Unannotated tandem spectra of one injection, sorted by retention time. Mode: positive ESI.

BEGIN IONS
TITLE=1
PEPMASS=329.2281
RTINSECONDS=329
186.0825 9
196.0061 22
210.9204 14
239.7565 14
261.1332 13
265.0743 19
280.9737 12
283.1425 8
329.2279 100
END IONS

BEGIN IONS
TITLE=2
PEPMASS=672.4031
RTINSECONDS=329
185.0982 100
186.0998 20
187.0991 9
229.0895 15
230.0922 23
628.4139 74
629.4210 29
631.4113 10
666.0412 9
672.4061 15
END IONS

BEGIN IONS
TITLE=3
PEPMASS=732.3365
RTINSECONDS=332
209.1207 19
267.1322 19
456.9482 19
531.3137 35
572.3718 20
582.0040 18
590.3824 100
591.3807 32
596.2458 18
697.3879 21
END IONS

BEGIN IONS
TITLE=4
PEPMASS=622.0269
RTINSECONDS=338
185.1508 21
240.9663 14
245.1532 16
307.9364 20
415.9451 13
427.2139 15
488.9923 17
526.2119 15
540.0200 19
622.0309 100
END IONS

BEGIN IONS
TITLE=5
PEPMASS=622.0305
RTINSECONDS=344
215.0206 13
269.0320 14
301.1644 13
328.0312 17
336.0760 14
477.0677 14
510.5044 14
552.5832 14
589.0112 13
622.0297 100
END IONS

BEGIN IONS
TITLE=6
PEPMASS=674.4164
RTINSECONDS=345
201.0910 64
245.0850 100
246.0866 53
342.9775 15
398.1479 17
452.8997 20
458.9310 15
481.0761 19
639.4561 15
667.4083 17
END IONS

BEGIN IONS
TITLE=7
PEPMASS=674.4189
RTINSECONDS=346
186.0693 10
187.0728 10
221.9460 15
245.0796 100
246.0886 19
247.0788 10
391.8748 11
394.2286 12
505.1704 13
630.2694 14
END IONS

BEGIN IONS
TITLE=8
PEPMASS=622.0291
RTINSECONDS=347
181.0998 14
351.1624 12
414.9544 13
465.1943 12
469.2350 13
510.1374 16
540.0009 12
558.0112 13
571.2679 13
622.0297 100
END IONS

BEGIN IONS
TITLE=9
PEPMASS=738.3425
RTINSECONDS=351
270.1352 23
321.1670 19
368.0031 22
437.1903 100
438.1929 81
473.9526 19
495.0280 18
599.4980 38
600.5187 18
679.3163 16
END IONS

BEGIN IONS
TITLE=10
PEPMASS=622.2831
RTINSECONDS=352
240.1756 26
321.9261 16
339.1692 14
383.2457 14
442.2228 26
502.2402 43
562.2648 35
563.2607 19
565.2845 16
622.2775 100
END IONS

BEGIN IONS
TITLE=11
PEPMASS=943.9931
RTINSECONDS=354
275.1168 12
410.0493 16
453.1735 11
481.3108 15
629.2632 12
719.9902 11
721.9525 11
791.9581 16
910.9019 11
943.9908 100
END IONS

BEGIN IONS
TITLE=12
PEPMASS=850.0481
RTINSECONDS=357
267.0573 4
279.1313 4
313.1706 5
333.9418 4
437.1929 12
569.1016 5
808.0018 100
809.0058 16
834.9388 4
850.0599 5
END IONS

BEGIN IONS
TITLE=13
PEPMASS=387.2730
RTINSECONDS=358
212.0781 10
228.1838 7
231.1776 11
233.8774 6
297.9809 6
325.2671 9
331.1274 7
355.1062 7
366.1643 6
387.2699 100
END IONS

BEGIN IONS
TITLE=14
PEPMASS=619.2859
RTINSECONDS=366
206.0644 18
283.0233 59
292.9819 18
337.2857 25
338.2819 20
377.0513 21
439.2169 85
458.2408 34
558.0004 19
619.2916 100
END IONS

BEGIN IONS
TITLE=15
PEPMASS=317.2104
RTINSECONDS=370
207.0312 23
215.0598 19
226.0477 18
229.1947 19
242.1649 18
243.1391 26
253.1945 61
254.9701 20
271.2073 48
317.2061 100
END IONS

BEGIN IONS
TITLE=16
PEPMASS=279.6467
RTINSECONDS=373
176.1051 13
181.0385 22
184.0738 85
191.0914 21
228.9803 16
240.0989 100
250.1120 17
257.1167 16
258.0349 17
259.1166 19
END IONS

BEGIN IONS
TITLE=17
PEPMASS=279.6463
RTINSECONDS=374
177.1261 21
181.0343 29
184.0722 82
191.0876 36
199.1750 18
224.1054 28
240.1005 100
240.2289 19
241.1039 23
259.1709 19
END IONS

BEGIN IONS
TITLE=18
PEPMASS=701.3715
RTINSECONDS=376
322.9141 6
407.1394 5
421.0056 5
449.9691 6
483.2360 6
561.4856 8
594.0850 6
617.9810 6
636.9448 8
701.3702 100
END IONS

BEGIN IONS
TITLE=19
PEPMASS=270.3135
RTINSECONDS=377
162.9391 11
167.1006 8
193.9645 9
200.8470 6
212.1205 9
232.8799 9
270.3156 100
END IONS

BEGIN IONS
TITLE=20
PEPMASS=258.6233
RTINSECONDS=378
192.9562 75
210.9706 100
212.1106 20
227.0920 26
228.9771 11
256.1328 36
END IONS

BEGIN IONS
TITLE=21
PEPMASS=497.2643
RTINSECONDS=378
176.9862 6
195.0025 8
337.2711 26
377.2700 6
439.2221 14
455.1901 14
457.2306 100
458.2374 9
473.1961 22
474.1972 6
END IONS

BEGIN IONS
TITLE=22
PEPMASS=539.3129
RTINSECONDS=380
337.2071 4
337.2743 14
455.1836 2
473.1956 8
483.2476 100
484.2512 10
502.2542 4
502.3266 17
503.3323 6
509.7719 3
END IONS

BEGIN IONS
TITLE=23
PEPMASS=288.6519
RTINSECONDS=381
184.0735 57
192.9574 57
196.9310 47
236.9840 73
239.9980 51
240.0309 58
243.1435 49
247.9890 43
249.1875 100
259.0913 45
END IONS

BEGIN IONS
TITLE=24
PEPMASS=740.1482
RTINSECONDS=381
319.1932 43
337.2694 40
385.9985 29
391.0500 27
546.8423 35
599.5001 100
704.3657 28
733.4284 27
737.4934 73
738.5211 51
END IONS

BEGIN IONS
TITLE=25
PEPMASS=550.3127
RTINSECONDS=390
175.1509 3
255.2155 4
337.2724 100
338.2777 19
339.0400 4
378.3019 9
381.1401 3
443.2628 3
489.1435 10
527.1801 3
END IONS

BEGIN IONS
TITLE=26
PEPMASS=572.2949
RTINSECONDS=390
195.0021 16
218.0205 16
236.0266 14
313.2734 12
330.9639 13
337.2766 25
338.2815 13
439.2167 19
457.2295 100
458.2386 20
END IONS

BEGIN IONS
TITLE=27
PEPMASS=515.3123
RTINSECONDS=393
313.2686 11
316.9447 3
456.7264 3
459.2470 100
460.2529 6
478.2628 5
478.3291 13
479.3351 3
485.7764 3
515.3162 3
END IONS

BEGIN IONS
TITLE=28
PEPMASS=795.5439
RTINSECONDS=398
235.8902 7
251.2306 7
306.0625 8
319.2737 7
353.1763 9
365.1397 7
370.9567 8
496.1113 8
575.6335 9
795.5482 100
END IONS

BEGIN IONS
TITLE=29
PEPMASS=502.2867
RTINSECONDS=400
255.1718 15
266.8718 16
275.0843 18
348.9750 21
357.2334 16
379.2873 15
408.7199 17
425.8370 17
441.2281 16
459.2478 100
END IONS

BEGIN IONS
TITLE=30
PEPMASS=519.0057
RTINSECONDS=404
184.0717 100
184.1465 6
205.1631 7
239.1120 6
258.1121 8
385.0936 7
449.1984 7
451.4992 10
461.1500 7
504.3451 14
END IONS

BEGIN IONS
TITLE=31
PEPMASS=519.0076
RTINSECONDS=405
184.0723 100
299.1646 11
313.2840 12
368.4559 11
369.1913 11
386.4757 26
395.4845 11
395.8621 13
442.4930 12
449.0104 10
END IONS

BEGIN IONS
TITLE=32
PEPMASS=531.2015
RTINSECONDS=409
216.1422 12
267.0891 14
285.1024 29
303.1164 18
413.1458 52
414.1507 11
495.2295 78
496.2308 24
497.2189 10
531.2043 100
END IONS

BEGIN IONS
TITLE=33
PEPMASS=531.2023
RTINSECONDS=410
248.1223 17
267.0835 10
285.0998 17
303.1083 11
386.1065 11
413.1478 21
414.1533 14
495.2250 100
496.2205 24
531.2010 94
END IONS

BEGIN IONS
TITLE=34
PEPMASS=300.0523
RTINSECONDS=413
175.0998 10
184.2091 10
197.9520 13
203.0827 10
221.1342 9
245.8991 10
252.0552 11
257.1357 12
268.0109 27
298.3456 100
END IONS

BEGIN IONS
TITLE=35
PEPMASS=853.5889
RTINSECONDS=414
395.2706 5
460.2155 4
497.2848 7
575.4971 8
723.3258 4
759.1726 4
761.0197 5
808.0002 47
809.0106 14
853.5813 100
END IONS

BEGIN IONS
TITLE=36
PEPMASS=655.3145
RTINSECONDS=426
257.0669 37
313.1265 26
333.2403 25
369.1824 74
487.1102 23
543.1935 94
544.1917 23
599.2531 100
600.2542 26
655.3187 38
END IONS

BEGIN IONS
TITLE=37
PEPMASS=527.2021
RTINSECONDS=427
184.0738 14
268.9942 5
291.2336 6
311.2953 5
322.1776 6
335.2092 6
341.0876 5
401.1009 7
407.1444 11
527.2032 100
END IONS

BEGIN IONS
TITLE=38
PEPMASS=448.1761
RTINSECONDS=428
175.0093 16
241.1651 13
246.9845 12
281.9902 16
327.2200 12
332.1904 16
360.8842 19
381.1662 14
404.1867 100
448.1714 19
END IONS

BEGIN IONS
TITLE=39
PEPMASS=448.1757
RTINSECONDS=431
185.1257 20
191.1113 16
192.1116 24
197.1318 18
259.1671 17
287.2013 34
404.1882 33
427.3564 22
428.3612 23
448.1761 100
END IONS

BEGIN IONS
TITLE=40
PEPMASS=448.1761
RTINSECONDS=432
191.1058 16
237.1792 12
241.1974 11
287.1993 16
329.2566 11
404.1873 57
405.1927 11
410.3490 16
428.3620 17
448.1805 100
END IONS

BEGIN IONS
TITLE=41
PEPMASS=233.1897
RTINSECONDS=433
185.1373 22
201.1287 19
209.1418 11
216.1401 10
217.1597 100
217.1940 16
218.1633 17
219.1922 9
233.1861 73
END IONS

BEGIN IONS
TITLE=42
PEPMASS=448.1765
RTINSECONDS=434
173.1340 93
192.1133 16
227.1016 17
255.2099 23
300.0526 16
327.2396 28
404.1844 97
405.1935 23
413.1541 25
448.1728 100
END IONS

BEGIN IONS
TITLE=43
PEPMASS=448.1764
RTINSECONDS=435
170.1041 26
173.1340 34
191.1448 27
227.1138 21
241.1895 21
298.7019 21
300.0559 26
404.1873 72
405.1817 19
448.1750 100
END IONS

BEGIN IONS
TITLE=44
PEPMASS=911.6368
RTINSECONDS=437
184.0739 7
467.3109 100
467.3635 7
468.3049 18
507.3409 8
525.9531 10
595.2283 7
753.9333 8
788.4758 7
892.3900 7
END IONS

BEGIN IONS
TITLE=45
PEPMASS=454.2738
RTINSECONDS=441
171.0967 13
215.1340 14
230.1012 15
239.1408 100
240.1629 14
325.1412 18
325.2227 15
365.2735 14
372.2198 16
426.3190 14
END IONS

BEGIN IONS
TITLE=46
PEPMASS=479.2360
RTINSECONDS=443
189.0585 17
263.1233 100
265.1361 18
301.1541 17
305.2097 18
310.1295 24
347.1218 17
367.1648 22
371.2185 44
385.2422 34
END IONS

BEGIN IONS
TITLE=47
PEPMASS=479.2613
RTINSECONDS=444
184.0838 24
189.0532 100
205.0285 23
279.1586 21
301.1590 45
318.1534 36
350.1530 58
351.1534 20
367.1350 21
479.2654 46
END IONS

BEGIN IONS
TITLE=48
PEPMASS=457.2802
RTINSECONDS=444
165.0724 5
179.0531 21
184.0415 4
187.1071 5
229.1589 7
269.1531 4
277.1610 100
278.1651 9
295.1724 99
296.1750 14
END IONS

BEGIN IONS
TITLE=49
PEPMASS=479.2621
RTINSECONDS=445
189.0531 79
205.0280 39
206.0376 18
317.1588 31
318.1588 45
350.1503 100
351.1546 25
367.1367 55
368.1432 17
479.2663 52
END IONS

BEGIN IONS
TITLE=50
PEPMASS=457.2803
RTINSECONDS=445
165.0386 3
179.0528 12
183.0418 4
243.1756 3
277.1621 82
278.1657 16
295.1726 100
296.1759 15
297.1703 4
438.3040 3
END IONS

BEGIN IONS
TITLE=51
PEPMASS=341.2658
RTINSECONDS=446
225.1610 11
237.0898 11
253.1004 14
283.2787 11
288.1593 11
299.1324 16
325.2096 20
339.0544 11
339.2198 14
341.2639 100
END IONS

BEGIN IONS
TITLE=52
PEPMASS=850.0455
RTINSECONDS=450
184.0743 5
312.7479 5
339.9420 6
376.2463 14
467.2331 5
575.4899 5
584.4124 5
618.3845 6
807.9980 100
808.9943 13
END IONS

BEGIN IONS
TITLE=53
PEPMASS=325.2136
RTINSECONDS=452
184.2022 100
186.1008 77
186.2336 28
199.0456 69
255.0506 75
291.1063 43
325.2169 92
END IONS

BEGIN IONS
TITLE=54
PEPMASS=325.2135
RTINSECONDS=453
189.0426 22
191.1140 23
211.0382 15
217.1966 22
223.0601 12
240.1483 11
259.2035 26
282.3183 21
323.2556 18
325.2114 100
END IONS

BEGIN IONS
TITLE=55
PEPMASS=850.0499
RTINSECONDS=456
227.0852 5
246.0795 6
347.1978 15
404.1814 7
408.8058 5
490.2624 5
597.4788 7
655.9745 5
808.0004 100
809.0153 18
END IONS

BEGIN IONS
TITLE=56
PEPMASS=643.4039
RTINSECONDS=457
185.1324 9
252.9248 7
313.2501 7
341.1785 55
342.1846 29
343.2236 7
359.1884 100
360.1945 19
377.1966 25
452.0861 8
END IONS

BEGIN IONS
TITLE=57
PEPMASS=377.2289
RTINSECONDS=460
197.1412 17
209.1124 10
259.1807 11
309.1269 10
325.2164 11
341.1947 23
359.1872 100
360.1884 12
375.1543 20
377.2327 15
END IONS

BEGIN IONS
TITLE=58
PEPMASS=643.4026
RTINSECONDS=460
215.1337 6
234.2022 6
341.1770 46
359.1874 100
360.1971 30
361.1824 9
377.1992 60
378.2026 16
526.2010 6
641.3467 6
END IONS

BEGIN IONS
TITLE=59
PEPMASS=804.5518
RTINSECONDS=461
377.2119 74
377.2628 31
451.3188 37
599.4956 56
621.4838 100
622.4858 35
623.4988 31
745.4764 45
746.4719 44
804.5444 54
END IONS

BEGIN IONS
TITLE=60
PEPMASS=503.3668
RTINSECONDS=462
203.1777 70
249.1187 100
250.1188 89
350.1557 74
359.1938 87
362.1646 79
410.1974 86
441.2726 67
501.2228 82
501.3704 77
END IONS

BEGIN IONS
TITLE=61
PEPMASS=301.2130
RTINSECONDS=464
175.1470 18
187.1474 35
201.1640 82
202.1601 14
213.1607 13
214.1699 12
215.1829 15
257.2238 100
258.2246 27
267.2099 25
END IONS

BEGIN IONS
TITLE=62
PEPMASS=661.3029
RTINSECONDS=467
359.2376 3
369.1858 3
395.2133 3
455.1347 11
456.1317 2
491.3054 3
602.3743 2
605.2446 10
606.2405 7
661.3010 100
END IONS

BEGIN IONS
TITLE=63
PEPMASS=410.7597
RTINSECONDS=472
227.1741 9
243.1243 12
255.2171 10
299.0242 9
319.1958 44
335.1831 9
337.2025 100
355.2153 22
378.3190 11
391.1174 9
END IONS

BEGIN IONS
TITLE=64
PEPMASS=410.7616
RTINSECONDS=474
209.1355 4
319.1940 34
320.1972 5
337.2048 100
338.2096 21
339.2149 4
341.2019 4
355.2140 12
375.3008 5
393.3138 10
END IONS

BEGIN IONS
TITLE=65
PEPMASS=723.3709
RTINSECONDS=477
184.0763 6
210.1187 8
311.2942 17
312.1957 8
436.2166 6
441.3058 7
540.4646 7
560.3985 6
578.5187 6
723.3708 100
END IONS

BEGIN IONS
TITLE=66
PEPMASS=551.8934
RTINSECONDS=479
283.2638 16
331.2117 9
340.3192 100
341.3225 16
354.2123 7
371.2457 6
447.2854 14
470.1666 7
495.2951 8
513.3157 7
END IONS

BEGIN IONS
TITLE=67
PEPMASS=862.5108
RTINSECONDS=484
481.2986 20
502.3261 25
599.4992 24
621.4832 59
622.4707 22
745.4754 60
746.4818 26
804.5497 100
805.5507 61
806.5826 22
END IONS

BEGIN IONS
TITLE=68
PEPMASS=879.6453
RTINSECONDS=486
283.0167 6
449.3056 5
450.3209 4
451.3181 100
452.3201 36
454.3329 4
469.3317 8
482.3028 4
502.3359 5
621.4822 6
END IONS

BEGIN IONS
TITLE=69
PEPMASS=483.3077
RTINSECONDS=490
227.0264 3
291.2146 3
357.2407 62
358.2445 15
359.2463 4
375.2469 6
429.2837 4
480.3056 3
481.2899 4
483.3066 100
END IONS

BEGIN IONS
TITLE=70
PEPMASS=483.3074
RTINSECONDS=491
192.0977 7
244.1083 7
355.2214 32
356.2309 14
357.2369 99
358.2334 12
447.2937 10
464.2422 6
481.2867 8
483.3112 100
END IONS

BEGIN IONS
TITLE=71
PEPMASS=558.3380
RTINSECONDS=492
188.1035 11
239.1406 100
240.1472 26
265.1661 17
298.2519 10
343.2054 98
344.2037 30
392.2787 10
459.3929 10
520.3939 10
END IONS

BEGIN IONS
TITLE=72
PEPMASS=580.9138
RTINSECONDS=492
198.1183 22
331.2108 47
332.2072 22
358.3027 32
389.2520 100
391.2687 21
429.2769 22
447.2919 45
454.3427 24
505.3329 80
END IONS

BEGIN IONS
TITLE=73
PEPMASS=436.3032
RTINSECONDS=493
184.0621 14
212.1266 20
227.0426 14
260.2503 19
285.2617 14
324.1782 25
337.1935 17
361.2223 15
389.1033 14
436.3008 100
END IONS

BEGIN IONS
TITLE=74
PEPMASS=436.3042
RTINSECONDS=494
209.0962 11
278.9076 13
279.1346 11
296.1761 12
310.1307 11
324.1832 20
365.3250 14
397.7993 16
416.3651 13
436.3003 100
END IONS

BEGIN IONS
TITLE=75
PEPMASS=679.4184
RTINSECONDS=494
184.0699 4
267.1296 3
268.1237 4
310.1568 3
311.2422 3
337.1989 4
339.2126 4
540.2315 4
677.3755 4
679.4194 100
END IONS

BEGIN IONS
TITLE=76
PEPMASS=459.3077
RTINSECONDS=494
212.1170 8
220.1112 9
241.1809 9
247.0856 10
271.2497 8
279.2076 9
287.1231 9
317.2499 28
397.2166 10
459.3070 100
END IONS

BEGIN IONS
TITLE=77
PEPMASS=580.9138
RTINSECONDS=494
241.1990 33
263.2246 34
291.1823 35
389.2561 100
390.2557 49
447.2896 54
502.3813 34
505.3287 49
505.3588 38
563.3929 48
END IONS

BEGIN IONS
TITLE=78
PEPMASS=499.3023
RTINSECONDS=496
181.1247 31
192.0915 8
197.0746 7
206.1897 6
208.1036 10
236.1284 34
245.1097 8
371.1869 9
497.3253 44
499.3039 100
END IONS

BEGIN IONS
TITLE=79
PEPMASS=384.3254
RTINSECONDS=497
185.1317 23
187.1481 69
201.1660 23
260.0221 18
285.2208 25
302.2462 28
326.2436 22
342.2924 30
382.3021 32
384.3309 100
END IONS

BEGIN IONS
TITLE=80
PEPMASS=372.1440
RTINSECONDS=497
217.1957 8
242.0539 6
260.0155 30
261.0274 7
262.0150 7
315.2208 7
316.0819 100
317.0787 7
318.0821 7
337.2177 13
END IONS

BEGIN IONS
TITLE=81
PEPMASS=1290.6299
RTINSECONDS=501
581.2431 6
637.3036 100
638.3106 37
639.3113 8
659.2874 55
660.2954 14
677.3002 2
END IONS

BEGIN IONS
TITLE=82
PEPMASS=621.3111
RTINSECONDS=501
189.1292 2
339.2185 2
415.1388 2
433.1514 12
434.1617 2
477.3305 2
509.1805 4
565.2466 21
566.2594 4
621.3101 100
END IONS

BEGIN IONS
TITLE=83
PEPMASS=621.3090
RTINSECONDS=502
175.0158 1
377.1371 1
433.1530 13
434.1573 3
435.1625 2
519.3782 1
561.3712 1
565.2519 17
566.2598 6
621.3088 100
END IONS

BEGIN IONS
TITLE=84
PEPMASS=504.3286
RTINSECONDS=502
190.1216 21
208.1378 12
236.1289 31
237.1332 17
254.1396 17
332.1807 14
392.2079 32
444.3053 44
445.3087 21
504.3325 100
END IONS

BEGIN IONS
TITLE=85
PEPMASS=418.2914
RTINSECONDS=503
170.9947 13
179.0878 15
306.1645 31
326.2505 15
335.1557 16
337.2063 14
351.1650 15
353.1891 17
364.0844 29
418.2927 100
END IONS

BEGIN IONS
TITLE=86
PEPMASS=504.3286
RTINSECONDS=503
209.1137 16
236.1266 53
237.1288 27
254.1388 30
305.1670 16
332.1863 37
392.2079 28
393.2075 16
444.3041 53
504.3250 100
END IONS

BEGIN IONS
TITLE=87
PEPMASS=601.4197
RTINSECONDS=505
331.2079 33
389.2500 100
390.2635 32
413.2188 26
447.2957 88
448.2929 31
505.3275 64
506.3381 25
543.3774 34
563.3854 46
END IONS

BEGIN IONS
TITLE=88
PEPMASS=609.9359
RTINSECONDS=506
215.1621 46
219.2090 45
231.1157 45
235.1311 44
331.1806 60
347.1877 67
389.2499 100
502.3307 62
505.3326 62
607.3377 65
END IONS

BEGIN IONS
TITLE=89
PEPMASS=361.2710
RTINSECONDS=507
229.0111 68
256.2173 68
259.2425 100
283.2639 74
317.1736 49
333.0528 59
335.0449 64
335.2011 77
359.2534 58
END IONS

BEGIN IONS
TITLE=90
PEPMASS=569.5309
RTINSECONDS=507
281.1381 13
295.1979 6
313.2057 8
313.2866 9
317.2487 22
331.2152 32
331.2998 7
399.0244 9
404.1908 14
569.5310 100
END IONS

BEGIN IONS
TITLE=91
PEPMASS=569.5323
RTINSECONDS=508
281.1476 7
313.2932 11
317.2505 7
327.1865 5
331.2158 32
332.2138 8
399.0288 14
404.1833 12
551.5172 5
569.5289 100
END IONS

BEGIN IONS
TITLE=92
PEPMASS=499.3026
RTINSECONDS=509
184.0718 3
208.1317 3
221.0410 4
335.2143 10
336.2233 5
348.2292 3
425.1810 3
484.3259 3
497.3169 3
499.3020 100
END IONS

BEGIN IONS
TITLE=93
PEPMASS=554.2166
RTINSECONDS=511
217.1226 11
223.0642 31
225.0451 25
239.1430 100
285.0106 12
299.0590 26
301.0551 16
355.0689 49
356.0737 12
554.2243 18
END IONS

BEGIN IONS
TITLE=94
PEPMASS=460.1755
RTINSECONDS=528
181.1042 7
208.0850 7
209.1307 20
222.1056 10
237.1274 100
238.1302 15
293.1894 28
294.1972 10
356.1151 31
404.1123 8
END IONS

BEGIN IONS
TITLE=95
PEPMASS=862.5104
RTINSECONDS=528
205.1421 15
262.0494 26
600.5099 15
601.5081 20
621.4848 20
622.4724 23
745.4630 43
746.4751 16
804.5551 100
805.5591 99
END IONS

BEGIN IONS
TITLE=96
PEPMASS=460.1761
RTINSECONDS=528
185.0965 7
209.1341 25
222.1032 7
223.1011 6
237.1248 100
238.1268 27
279.1799 10
293.1913 18
294.2006 9
356.1131 34
END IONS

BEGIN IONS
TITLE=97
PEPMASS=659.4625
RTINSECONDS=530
184.0744 65
331.2039 44
425.3261 27
445.2751 31
447.2913 100
505.3324 32
563.3784 45
619.4000 28
621.4129 32
657.3734 42
END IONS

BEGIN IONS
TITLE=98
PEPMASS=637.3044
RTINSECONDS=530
255.1347 7
260.9948 12
311.1968 13
337.0293 9
393.0870 37
452.3480 6
525.1823 6
581.2537 6
635.4155 8
637.3007 100
END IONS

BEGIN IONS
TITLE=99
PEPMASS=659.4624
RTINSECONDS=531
184.0710 32
331.2109 41
390.2659 29
447.2857 50
503.3116 30
505.3346 100
563.3776 53
619.4030 31
622.4142 29
657.4025 70
END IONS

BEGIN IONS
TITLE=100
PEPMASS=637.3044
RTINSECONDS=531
203.1437 10
311.1962 15
337.0208 8
361.1733 10
393.0872 26
413.0533 8
417.2415 8
449.1403 11
525.1835 9
637.3039 100
END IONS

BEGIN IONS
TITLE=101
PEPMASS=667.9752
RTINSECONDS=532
352.2956 37
367.2708 39
387.2429 30
389.2509 100
407.3031 35
505.3378 33
563.3793 46
621.4119 66
624.4082 29
665.4542 28
END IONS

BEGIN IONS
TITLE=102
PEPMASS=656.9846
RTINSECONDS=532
389.2476 28
447.2950 32
487.3218 17
505.3289 38
563.3684 25
581.2416 21
621.4113 29
637.3022 100
638.3075 36
639.3204 13
END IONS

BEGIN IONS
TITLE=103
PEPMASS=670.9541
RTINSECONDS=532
233.1797 9
389.2462 9
447.2950 15
506.3285 8
563.3716 17
575.4963 22
576.5107 18
621.3980 9
622.4189 10
670.9590 100
END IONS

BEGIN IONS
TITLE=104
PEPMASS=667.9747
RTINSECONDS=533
195.1485 26
215.1728 26
313.1943 43
331.2092 39
371.2373 37
389.2446 100
447.2907 68
505.3402 80
563.3705 69
621.4130 35
END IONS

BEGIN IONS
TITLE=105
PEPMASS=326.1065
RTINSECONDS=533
165.9784 6
199.9665 100
200.9657 10
201.9654 16
218.0715 4
241.1938 4
242.2490 11
243.2574 3
END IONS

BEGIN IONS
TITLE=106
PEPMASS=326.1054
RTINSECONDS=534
165.9855 17
166.9883 18
199.9653 100
200.9681 22
201.9623 30
218.1603 5
241.2348 4
242.2326 5
282.3126 8
324.3212 4
END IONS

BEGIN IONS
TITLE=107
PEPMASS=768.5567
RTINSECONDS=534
184.0758 31
239.1026 10
297.1327 10
319.1992 15
438.3388 9
597.4830 9
601.5313 9
623.5007 19
624.5067 18
768.5534 100
END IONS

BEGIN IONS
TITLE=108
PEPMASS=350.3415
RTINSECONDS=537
167.1596 6
171.1026 5
226.2567 12
233.2238 13
251.2361 12
252.2379 5
268.2660 8
269.2609 9
270.2719 7
350.3400 100
END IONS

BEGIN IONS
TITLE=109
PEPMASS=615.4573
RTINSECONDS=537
207.0770 17
223.1434 26
228.0381 18
253.2490 20
298.2086 19
335.2165 91
336.2204 33
612.4175 22
613.4343 96
615.4597 100
END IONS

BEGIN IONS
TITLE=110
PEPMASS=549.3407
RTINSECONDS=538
183.0639 24
185.0833 57
376.1876 18
377.1936 25
379.2079 25
380.2062 21
437.2159 40
439.2309 54
491.3385 74
549.3436 100
END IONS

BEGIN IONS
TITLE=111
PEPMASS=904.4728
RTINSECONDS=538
305.9815 100
306.9830 11
465.2302 10
599.5031 11
603.5341 9
604.5443 14
738.5068 9
901.7251 43
902.7259 40
904.4717 42
END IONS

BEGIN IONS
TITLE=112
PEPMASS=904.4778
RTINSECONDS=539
305.9813 100
415.0465 9
601.5247 12
603.5316 14
604.5413 14
745.4835 10
901.5057 11
901.7299 35
902.7360 27
904.4796 44
END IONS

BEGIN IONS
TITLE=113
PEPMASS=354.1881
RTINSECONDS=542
180.0887 5
181.0854 3
228.0466 32
230.0475 4
268.0753 8
269.0921 4
282.0862 5
284.1049 3
352.3534 3
354.1873 100
END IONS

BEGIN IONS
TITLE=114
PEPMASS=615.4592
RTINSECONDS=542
295.2074 61
296.2080 17
317.2046 14
335.2156 20
337.2342 46
338.2339 13
343.2049 65
344.2074 25
613.4380 20
615.4520 100
END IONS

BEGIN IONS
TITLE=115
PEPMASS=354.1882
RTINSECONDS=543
228.0489 19
229.0541 6
265.2180 3
268.0779 18
269.0834 9
271.2958 3
282.0934 4
315.0484 3
352.3413 3
354.1879 100
END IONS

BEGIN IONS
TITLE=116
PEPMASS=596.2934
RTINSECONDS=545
177.0547 7
265.1577 4
308.1794 3
345.2834 4
377.3177 8
467.3527 5
477.3970 3
497.2827 4
580.5620 4
596.2921 100
END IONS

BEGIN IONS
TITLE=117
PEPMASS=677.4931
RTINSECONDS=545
239.2332 22
267.3169 18
328.2054 19
338.3394 100
339.3510 33
373.2948 18
577.5010 33
674.4564 74
675.4092 21
675.4626 28
END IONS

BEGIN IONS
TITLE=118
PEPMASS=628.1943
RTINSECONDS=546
223.0622 56
225.0412 32
226.0457 20
248.1378 19
285.0092 66
299.0629 84
355.0706 100
356.0704 47
357.0618 33
359.0268 30
END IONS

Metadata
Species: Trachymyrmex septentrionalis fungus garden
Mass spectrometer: maXis
Run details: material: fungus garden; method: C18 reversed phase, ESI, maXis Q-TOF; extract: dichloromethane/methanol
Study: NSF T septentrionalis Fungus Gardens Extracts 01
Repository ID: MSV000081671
